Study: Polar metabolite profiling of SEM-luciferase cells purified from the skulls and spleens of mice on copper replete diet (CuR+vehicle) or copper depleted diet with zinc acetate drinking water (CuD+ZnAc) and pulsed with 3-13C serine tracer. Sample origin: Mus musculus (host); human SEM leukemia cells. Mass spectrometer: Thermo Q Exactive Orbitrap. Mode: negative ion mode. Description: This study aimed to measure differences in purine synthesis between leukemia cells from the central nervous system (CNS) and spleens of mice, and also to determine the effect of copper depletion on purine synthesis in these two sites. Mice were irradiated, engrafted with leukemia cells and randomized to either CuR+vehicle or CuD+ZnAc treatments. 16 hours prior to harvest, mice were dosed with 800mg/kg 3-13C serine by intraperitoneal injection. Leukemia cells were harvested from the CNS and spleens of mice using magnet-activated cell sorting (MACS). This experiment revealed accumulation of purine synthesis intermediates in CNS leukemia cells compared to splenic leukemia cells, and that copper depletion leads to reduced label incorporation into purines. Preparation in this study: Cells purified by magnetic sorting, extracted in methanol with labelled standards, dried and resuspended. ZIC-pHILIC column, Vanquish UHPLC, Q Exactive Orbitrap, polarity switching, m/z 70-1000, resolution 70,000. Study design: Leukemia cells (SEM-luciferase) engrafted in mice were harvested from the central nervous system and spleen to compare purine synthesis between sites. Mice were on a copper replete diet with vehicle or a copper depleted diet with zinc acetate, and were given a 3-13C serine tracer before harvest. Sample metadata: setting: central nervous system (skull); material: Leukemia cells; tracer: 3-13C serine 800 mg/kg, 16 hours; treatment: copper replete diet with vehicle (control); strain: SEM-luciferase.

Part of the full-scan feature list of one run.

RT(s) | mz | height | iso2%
549 | 219.052 | 4.7e5 | -
549 | 269.213 | 3.7e5 | -
550 | 80.965 | 2.5e6 | -
550 | 381.046 | 2.4e6 | -
550 | 659.118 | 6.6e5 | -
550 | 140.036 | 5.3e5 | -
550 | 236.078 | 5.2e5 | -
550 | 189.041 | 4.3e5 | -
550 | 287.042 | 4.0e5 | -
550 | 76.012 | 4.0e5 | -
550 | 135.045 | 3.7e5 | -
551 | 339.201 | 2.6e6 | -
551 | 364.038 | 9.6e5 | -
551 | 116.983 | 5.2e5 | -
551 | 152.996 | 4.0e5 | -
551 | 394.053 | 3.8e5 | -
551 | 123.009 | 2.8e5 | -
551 | 230.959 | 2.5e5 | -
552 | 523.078 | 1.0e6 | -
552 | 663.136 | 9.8e5 | -
552 | 499.062 | 8.6e5 | -
552 | 509.070 | 7.5e5 | -
552 | 513.090 | 6.1e5 | -
552 | 259.023 | 5.6e5 | -
552 | 149.046 | 4.2e5 | -
552 | 547.122 | 2.9e5 | -
553 | 679.133 | 2.1e6 | -
553 | 173.497 | 2.0e6 | -
553 | 374.088 | 1.1e6 | -
553 | 125.047 | 8.5e5 | -
553 | 181.015 | 3.1e5 | -
553 | 268.087 | 2.7e5 | -
553 | 416.028 | 2.5e5 | -
554 | 347.005 | 2.5e6 | -
554 | 495.044 | 6.2e5 | -
554 | 193.008 | 5.8e5 | -
554 | 98.490 | 5.5e5 | -
554 | 359.039 | 3.9e5 | -
554 | 294.995 | 3.3e5 | -
554 | 164.036 | 2.3e5 | -
556 | 529.084 | 1.9e6 | -
556 | 764.091 | 9.6e5 | -
556 | 129.015 | 9.6e5 | -
556 | 914.137 | 8.1e5 | -
556 | 930.088 | 7.7e5 | -
556 | 112.041 | 6.8e5 | -
556 | 392.098 | 6.0e5 | -
556 | 183.013 | 3.4e5 | -
556 | 362.043 | 3.3e5 | -
556 | 275.014 | 3.2e5 | -
556 | 327.034 | 2.9e5 | -
557 | 279.940 | 1.8e6 | -
557 | 191.011 | 1.1e6 | -
557 | 172.998 | 1.0e6 | -
557 | 547.094 | 9.4e5 | -
557 | 697.143 | 9.3e5 | -
557 | 425.994 | 8.5e5 | -
557 | 147.024 | 8.3e5 | -
557 | 598.038 | 7.1e5 | -
557 | 212.508 | 6.4e5 | -
557 | 680.135 | 5.8e5 | -
557 | 624.040 | 4.3e5 | -
557 | 345.012 | 4.2e5 | -
557 | 172.026 | 2.9e5 | -
558 | 515.057 | 3.8e6 | -
558 | 265.057 | 1.8e6 | -
558 | 750.065 | 1.3e6 | -
558 | 349.000 | 8.1e5 | -
558 | 641.038 | 5.5e5 | -
558 | 418.045 | 4.6e5 | -
558 | 200.021 | 4.4e5 | -
558 | 637.062 | 2.8e5 | -
558 | 500.065 | 2.5e5 | -
559 | 533.068 | 1.7e6 | -
559 | 111.020 | 9.9e5 | -
559 | 586.994 | 9.4e5 | -
559 | 245.031 | 6.0e5 | -
559 | 319.049 | 5.1e5 | -
559 | 875.038 | 4.9e5 | -
559 | 201.018 | 4.9e5 | -
559 | 294.051 | 4.4e5 | -
559 | 137.036 | 4.1e5 | -
559 | 247.047 | 3.9e5 | -
559 | 187.098 | 3.9e5 | -
560 | 164.057 | 9.1e5 | -
560 | 186.953 | 7.9e5 | -
560 | 427.967 | 6.3e5 | -
560 | 172.958 | 4.4e5 | -
560 | 447.993 | 4.3e5 | -
560 | 466.003 | 4.2e5 | -
560 | 341.064 | 3.7e5 | -
560 | 602.056 | 3.7e5 | -
560 | 175.044 | 3.2e5 | -
560 | 168.955 | 2.9e5 | -
561 | 853.059 | 2.8e6 | 19
561 | 640.036 | 1.4e6 | -
561 | 161.010 | 1.2e6 | -
561 | 210.029 | 1.0e6 | -
561 | 801.120 | 6.4e5 | -
561 | 538.084 | 5.2e5 | -
